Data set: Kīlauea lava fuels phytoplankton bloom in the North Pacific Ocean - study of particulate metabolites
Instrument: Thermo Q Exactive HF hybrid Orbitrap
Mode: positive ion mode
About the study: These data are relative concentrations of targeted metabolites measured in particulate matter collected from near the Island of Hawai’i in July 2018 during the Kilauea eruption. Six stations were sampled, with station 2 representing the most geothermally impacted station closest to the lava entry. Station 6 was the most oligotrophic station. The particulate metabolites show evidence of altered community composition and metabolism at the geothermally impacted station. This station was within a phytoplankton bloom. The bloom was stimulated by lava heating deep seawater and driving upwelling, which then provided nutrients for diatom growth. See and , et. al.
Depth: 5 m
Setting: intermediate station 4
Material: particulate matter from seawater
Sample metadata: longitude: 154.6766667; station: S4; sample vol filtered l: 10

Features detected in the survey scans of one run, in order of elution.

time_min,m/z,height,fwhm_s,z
4.71,181.0717,4.1e4,24,-
4.72,157.0859,5.3e4,5,-
4.72,111.0206,5.1e5,3,-
4.73,94.5467,1.5e5,7,-
4.73,184.0031,1.3e5,473,-
4.74,197.1173,8.9e4,5,-
4.74,160.0305,7.7e4,167,-
4.74,123.0458,7.4e4,8,-
4.74,171.1015,4.3e4,8,-
4.75,111.5221,6.1e4,3,-
4.76,99.0140,5.2e4,3,-
4.76,245.9154,3.9e4,15,-
4.77,185.0235,2.5e5,548,-
4.77,506.2996,8.3e4,2,-
4.77,111.5220,5.9e4,2,-
4.77,222.5869,5.1e4,2,-
4.78,111.0206,4.8e5,4,-
4.78,157.0858,4.0e4,2,-
4.78,564.3594,3.2e5,3,1
4.78,123.0456,6.5e4,2,-
4.78,539.3794,4.6e4,2,-
4.79,99.0141,4.3e4,4,-
4.80,103.9560,2.3e5,84,-
4.80,199.1329,6.0e4,4,-
4.81,166.0802,5.7e4,2,-
4.81,222.5852,5.7e4,11,-
4.81,95.0496,9.5e5,2,-
4.81,157.0856,5.2e4,2,-
4.81,111.5220,4.1e4,2,-
4.82,229.1639,9.2e4,5,-
4.83,171.1015,4.5e4,4,-
4.83,94.5460,2.4e5,13,-
4.83,157.0859,5.0e4,3,-
4.83,183.0339,4.8e4,59,-
4.84,123.0458,7.1e4,3,-
4.84,111.5220,5.7e4,1,-
4.84,111.5380,4.5e4,3,-
4.85,119.0858,4.5e4,16,-
4.86,111.0206,5.1e5,2,-
4.86,156.9907,2.2e5,16,-
4.86,578.3387,1.1e5,2,-
4.87,95.0497,8.4e5,4,-
4.87,111.5222,5.1e4,5,-
4.87,99.0139,4.3e4,4,-
4.88,157.0858,5.0e4,1,-
4.88,393.2190,8.9e4,2,2
4.88,312.9431,4.0e4,60,-
4.89,597.4214,1.6e5,2,1
4.89,172.9954,4.2e4,3,-
4.90,111.5380,3.9e4,2,-
4.90,157.0860,4.9e4,6,-
4.92,548.2722,2.4e5,3,1
4.92,185.1171,4.0e4,9,-
4.92,111.5380,4.0e4,2,-
4.93,134.0903,3.4e5,1,-
4.93,123.0458,7.7e4,6,-
4.93,212.1647,8.8e4,3,-
4.93,183.1097,5.1e4,4,-
4.94,98.9847,9.7e4,8,-
4.94,183.1146,4.8e4,2,-
4.95,307.0876,6.5e4,4,-
4.95,292.0921,7.6e4,4,-
4.95,266.0612,6.0e4,3,-
4.95,390.0336,6.0e4,4,-
4.95,285.1246,5.6e4,3,-
4.95,280.0747,5.0e4,4,-
4.95,171.1016,4.4e4,12,-
4.95,358.0430,4.3e4,4,-
4.95,318.0342,4.0e4,3,-
4.96,171.5680,8.4e5,3,2
4.96,333.1188,8.5e4,3,-
4.96,298.0493,6.5e4,3,-
4.96,290.1035,3.9e4,3,-
4.96,203.0840,3.8e4,3,-
4.96,151.0547,8.3e5,4,2
4.96,133.0841,8.1e5,3,-
4.96,182.1055,6.8e5,4,1
4.96,306.0811,4.5e5,4,1
4.96,296.0523,2.0e5,4,-
4.96,342.1288,1.0e5,4,-
4.96,317.0746,1.0e5,4,-
4.96,151.5564,1.0e5,3,2
4.96,198.1287,7.2e4,4,-
4.96,132.0778,5.6e4,4,-
4.96,310.1028,4.5e4,3,-
4.96,152.0712,4.4e4,5,-
4.96,139.5467,4.1e4,2,-
4.97,180.0958,7.5e5,4,-
4.97,265.0546,3.4e5,4,-
4.97,301.1022,2.2e5,4,1
4.97,151.0915,1.9e5,3,-
4.97,160.0600,1.4e5,4,-
4.97,163.5792,1.2e5,3,-
4.97,122.0890,1.2e5,4,-
4.97,172.0694,9.1e4,4,-
4.97,277.0559,8.2e4,4,-
4.97,440.1705,7.5e4,3,-
4.97,143.0660,5.3e4,3,-
4.97,99.0139,4.6e4,3,-
4.97,281.0269,4.3e4,3,-
